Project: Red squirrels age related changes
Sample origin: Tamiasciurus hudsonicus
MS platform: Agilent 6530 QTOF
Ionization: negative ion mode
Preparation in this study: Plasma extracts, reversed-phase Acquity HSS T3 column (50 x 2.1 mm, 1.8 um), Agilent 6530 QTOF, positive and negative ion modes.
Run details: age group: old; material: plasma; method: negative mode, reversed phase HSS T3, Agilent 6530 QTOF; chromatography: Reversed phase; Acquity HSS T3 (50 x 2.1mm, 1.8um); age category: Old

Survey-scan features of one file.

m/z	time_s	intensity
199.098	696	3.6e3
526.236	698	2.3e3
525.235	699	8.3e3
428.183	700	2.3e3
407.206	700	1.7e3
219.847	700	1.8e3
427.180	701	8.8e3
345.156	701	7.8e3
527.247	701	1.9e3
265.107	704	1.9e3
359.172	705	2.9e3
509.239	706	4.9e3
178.050	707	3.9e3
419.136	709	2.0e3
203.129	711	1.8e3
311.150	712	4.5e3
546.301	714	3.5e3
225.113	714	2.9e3
261.090	715	4.4e3
263.092	715	1.7e3
227.089	715	3.2e3
271.119	715	3.2e3
495.153	716	2.6e3
227.124	716	2.5e3
229.109	716	7.4e3
345.156	716	4.5e3
228.155	718	2.4e3
427.180	719	6.5e3
245.138	719	3.2e3
273.169	720	3.3e3
130.087	720	1.9e3
443.187	721	1.6e3
381.110	721	2.4e3
279.069	721	2.1e3
243.124	722	3.4e3
544.285	722	5.2e3
199.097	724	2.2e3
373.152	724	2.2e3
553.230	725	3.7e3
183.101	725	2.3e3
347.151	726	4.8e3
527.250	737	9.3e3
331.133	738	2.2e3
225.112	739	8.5e3
134.865	739	1.8e3
221.079	740	4.0e3
155.107	740	1.7e3
169.087	741	2.8e3
173.082	741	1.8e3
525.235	744	2.6e3
243.122	745	1.7e3
341.125	746	4.1e3
445.191	746	2.6e3
214.144	746	4.3e3
213.113	746	3.0e3
413.182	747	2.3e3
171.102	747	6.5e3
527.250	748	3.7e3
239.092	748	1.7e3
207.931	750	1.6e3
518.233	751	2.5e3
241.108	753	7.6e3
203.128	756	1.7e3
345.156	757	9.8e3
171.102	758	1.0e4
341.128	758	2.6e3
243.124	758	2.6e3
201.113	760	2.2e3
411.203	761	2.2e3
541.266	762	7.0e3
525.235	763	3.9e3
511.254	763	2.5e3
219.847	764	1.7e3
373.153	766	2.0e3
507.224	767	5.7e3
359.173	767	3.1e3
345.158	768	2.9e3
413.174	768	5.5e3
423.203	769	8.5e3
333.094	769	2.5e3
297.115	769	1.7e3
511.254	772	5.5e3
229.144	773	2.4e3
525.235	774	2.2e3
345.155	776	2.3e3
385.170	778	7.4e3
171.102	779	3.8e3
281.137	779	1.9e3
386.173	779	1.7e3
173.118	780	7.7e3
219.848	780	1.8e3
236.096	781	9.8e3
227.129	781	2.9e3
130.950	782	1.9e3
307.155	782	1.9e3
349.200	783	2.6e3
397.221	784	2.2e3
423.203	785	1.8e3
413.178	786	1.7e3
441.162	786	1.7e3
511.255	787	8.1e3
134.867	787	1.7e3
507.224	788	4.1e3
331.152	789	2.7e3
445.207	790	5.0e3
223.095	791	4.8e3
448.213	791	2.2e3
537.234	792	7.8e3
277.084	792	1.9e3
141.092	793	1.7e3
134.868	794	2.0e3
220.101	795	5.2e3
227.093	797	3.2e3
200.129	797	3.8e3
317.118	799	3.0e3
213.113	800	3.2e3
381.226	802	2.1e3
297.101	804	1.8e3
115.076	804	9.6e3
229.108	804	5.2e3
185.118	804	3.4e3
367.211	804	2.2e3
427.162	806	7.1e3
227.128	807	2.6e3
207.935	808	2.0e3
255.123	808	1.8e3
429.210	808	1.8e3
171.102	809	3.0e3
127.113	809	2.5e3
134.865	809	1.8e3
197.118	809	1.7e3
203.128	810	2.6e3
223.099	810	3.1e3
291.156	811	2.4e3
523.219	813	1.7e3
401.209	814	7.4e3
530.278	814	2.1e3
411.238	814	1.0e4
229.144	816	8.8e3
405.192	816	6.7e3
409.136	817	1.7e3
363.178	817	1.8e3
259.121	819	2.6e3
239.091	820	3.6e3
173.118	820	2.5e3
125.097	820	2.5e3
127.113	820	1.1e4
513.270	820	4.9e3
237.076	820	3.6e3
279.135	820	1.7e3
199.133	821	2.9e3
257.139	821	2.8e3
359.172	823	6.7e3
511.255	823	2.2e3
411.204	823	1.9e3
309.902	823	1.8e3
149.060	824	1.9e3
217.048	824	2.2e3
197.118	825	2.3e3
187.133	826	2.3e3
351.215	826	2.2e3
134.868	827	1.9e3
387.202	828	1.1e4
327.146	828	2.2e3
419.228	830	2.2e3
375.181	830	1.9e3
236.079	830	1.9e3
295.154	831	2.1e3
271.154	831	1.6e3
291.160	832	3.1e3
493.244	833	3.5e3
303.146	833	1.8e3
213.112	833	2.9e3
385.187	835	1.0e4
340.843	835	1.8e3
242.946	836	1.7e3
178.977	840	2.8e3
513.270	841	6.3e3
381.227	841	4.9e3
424.198	842	3.8e3
208.061	842	3.7e3
263.075	842	2.1e3
331.191	842	2.3e3
475.195	842	1.9e3
493.155	842	1.8e3
209.108	845	2.0e3
229.144	845	2.0e3
509.240	846	2.4e3
385.187	846	2.8e3
687.288	847	3.8e3
343.142	848	2.4e3
431.227	849	3.8e3
225.113	849	2.8e3
157.086	849	1.7e3
239.129	850	4.1e3
349.202	850	4.7e3
427.219	850	2.8e3
223.133	851	2.2e3
197.118	851	3.2e3
257.138	852	1.7e3
291.160	856	3.4e3
427.165	858	2.2e3
514.285	859	3.1e3
667.333	860	3.1e3
213.113	860	1.1e4
199.133	860	2.2e3
289.145	861	7.2e3
307.154	861	2.0e3
228.160	861	6.1e3
689.303	863	5.4e3
525.270	863	2.0e3
419.207	863	1.8e3
365.197	864	3.5e3
509.240	864	3.0e3
253.092	864	2.1e3
614.331	864	3.5e3
387.192	864	1.9e3
363.198	866	2.1e3
254.072	867	2.2e3
173.118	869	7.7e3
514.285	869	4.7e3
134.866	869	1.8e3
214.087	869	1.8e3
515.287	870	3.2e3
387.201	871	2.4e3
219.847	872	1.8e3
242.944	872	1.7e3
367.211	874	3.4e3
377.197	876	4.4e3
347.186	876	2.5e3
265.852	876	2.0e3
614.329	877	3.1e3
383.239	878	2.6e3
213.113	878	3.0e3
229.145	878	2.3e3
527.250	878	2.0e3
229.143	879	2.1e3
429.211	879	2.3e3
667.333	880	6.5e3
421.186	880	2.1e3
413.196	881	2.0e3
289.143	881	1.7e3
102.956	882	2.0e3
365.196	883	2.5e3
215.129	884	2.0e3
227.128	884	1.8e3
331.190	885	2.0e3
255.822	887	3.7e3
413.202	888	3.3e3
473.238	888	1.7e3
221.082	888	3.4e3
387.200	888	2.6e3
351.217	889	3.8e3
512.259	889	1.8e3
349.201	890	4.2e3
604.302	890	4.1e3
209.086	890	5.5e3
511.255	891	5.9e3
682.318	891	2.0e3
290.146	891	2.9e3
357.135	891	1.9e3
612.315	892	2.1e3
525.238	892	2.9e3
185.118	892	2.0e3
653.354	893	4.4e3
526.278	895	2.9e3
514.279	895	1.9e3
171.102	897	3.1e3
199.098	898	3.6e3
429.202	899	1.7e3
209.090	899	2.8e3
462.229	899	2.8e3
291.160	900	3.4e3
383.241	900	2.8e3
387.203	901	7.7e3
257.819	901	3.8e3
511.255	902	5.2e3
604.302	904	3.5e3
197.117	905	2.6e3
653.352	905	1.7e3
153.092	906	4.3e3
237.111	906	4.2e3
281.142	906	3.0e3
427.228	906	3.3e3
361.210	907	3.1e3
417.201	907	2.3e3
513.271	908	9.4e3
226.144	908	2.1e3
526.277	909	2.2e3
397.222	910	4.9e3
419.205	910	1.9e3
387.194	911	2.2e3
217.865	911	1.7e3
427.198	911	4.0e3
612.314	911	2.6e3
413.180	912	1.8e3
433.199	912	1.7e3
345.171	912	6.9e3
287.104	912	2.8e3
365.197	912	1.7e3
582.278	913	2.6e3
219.847	913	2.1e3
265.124	913	2.0e3
365.121	913	2.4e3
401.216	913	1.7e3
359.185	914	3.6e3
129.092	914	2.2e3
251.097	914	3.3e3
329.174	915	2.0e3
221.118	916	6.3e3
509.240	916	6.1e3
289.115	916	2.2e3
185.119	916	2.0e3
187.133	917	2.7e3
193.092	918	2.7e3
615.335	918	2.4e3
441.179	918	4.7e3
360.239	919	3.2e3
329.161	922	6.3e3
205.839	924	5.2e3
207.102	926	2.4e3
199.134	927	2.7e3
427.220	927	2.6e3
399.192	927	1.8e3
297.148	927	5.7e3
409.216	927	1.9e3
417.199	928	2.0e3
349.202	928	6.1e3
331.190	928	2.2e3
510.252	929	3.2e3
269.140	930	4.8e3
347.199	931	1.8e3
251.094	931	2.5e3
427.200	932	2.1e3
433.201	933	2.4e3
413.204	933	3.6e3
443.228	933	3.5e3
129.128	933	2.5e3
207.836	934	4.6e3
305.160	934	2.6e3
528.289	934	2.4e3
512.267	935	2.5e3
190.928	935	2.0e3
359.078	935	1.8e3
209.834	935	1.6e3
365.195	936	1.9e3
513.271	936	7.3e3
391.208	936	7.3e3
313.120	936	4.6e3
381.192	936	2.6e3
201.147	938	2.4e3
359.187	939	2.3e3
377.218	939	1.1e4
219.102	939	2.9e3
269.839	940	1.7e3
337.202	941	1.8e3
323.186	941	1.8e3
174.956	942	6.8e3
514.284	945	5.3e3
357.157	945	4.8e3
415.191	945	6.5e3
425.217	945	5.5e3
441.178	946	5.4e3
223.133	946	2.2e3
375.228	946	2.9e3
313.120	948	5.1e3
511.254	949	4.5e3
403.209	949	2.5e3
411.237	950	3.3e3
291.067	950	3.6e3
427.200	950	3.4e3
317.161	951	3.1e3
401.214	951	2.7e3
513.270	954	4.1e3
512.266	954	2.9e3
371.253	955	3.0e3
209.153	955	1.7e3
509.241	956	3.0e3
427.219	956	2.4e3
347.186	956	2.4e3
254.147	957	2.6e3
351.216	958	2.5e3
429.207	958	1.7e3
447.183	959	2.2e3
443.214	959	1.6e3
530.280	959	3.9e3
457.208	959	1.9e3
310.164	960	3.6e3
278.152	960	3.3e3
495.259	960	3.3e3
427.201	960	2.5e3
308.065	961	3.8e3
331.155	962	4.2e3
511.255	962	3.4e3
377.218	962	6.9e3
417.192	962	3.6e3
340.843	962	2.0e3
243.077	963	2.9e3
381.224	963	2.2e3
253.108	963	5.0e3
